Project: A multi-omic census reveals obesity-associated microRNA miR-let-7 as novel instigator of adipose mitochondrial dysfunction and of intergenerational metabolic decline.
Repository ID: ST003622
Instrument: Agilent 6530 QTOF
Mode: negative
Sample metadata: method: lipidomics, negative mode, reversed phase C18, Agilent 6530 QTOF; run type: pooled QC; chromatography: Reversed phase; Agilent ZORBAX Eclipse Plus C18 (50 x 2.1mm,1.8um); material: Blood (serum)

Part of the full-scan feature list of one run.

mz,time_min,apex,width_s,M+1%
771.608,6.04,1.2e3,4,-
830.532,6.04,1.1e3,5,-
1006.541,6.04,1.1e3,7,-
269.096,6.05,2.2e3,3,-
582.547,6.05,2.2e3,7,-
353.214,6.05,1.4e3,16,-
335.037,6.05,1.4e3,8,-
924.583,6.05,1.3e3,6,-
826.629,6.05,1.2e3,5,-
1012.558,6.06,2.6e3,7,65
155.004,6.06,2.2e3,6,-
464.017,6.06,1.1e3,15,-
856.617,6.06,1.1e3,10,59
305.220,6.07,2.7e3,18,-
288.021,6.07,1.9e3,7,-
1028.610,6.07,1.7e3,9,53
393.377,6.07,1.5e3,9,-
1036.628,6.07,1.5e3,7,-
240.100,6.07,1.1e3,7,-
1189.756,6.07,1.1e3,5,91
197.053,6.07,2.6e3,102,-
796.587,6.07,2.0e3,9,60
798.639,6.07,1.7e3,7,46
1110.616,6.07,1.5e3,9,61
773.559,6.07,1.2e3,3,-
563.449,6.08,2.2e3,3,-
643.571,6.08,1.6e3,6,-
826.636,6.08,1.4e3,3,67
762.541,6.08,1.2e3,13,-
101.024,6.08,1.1e3,6,-
1116.631,6.09,2.3e3,8,55
311.169,6.09,1.1e3,9,-
610.542,6.10,1.4e3,8,-
1198.630,6.10,1.1e3,9,-
499.176,6.11,1.5e3,17,-
1192.614,6.11,1.3e3,10,-
307.031,6.11,1.1e3,13,-
455.015,6.11,1.1e3,11,-
340.128,6.12,1.6e3,12,-
475.214,6.12,1.5e3,37,-
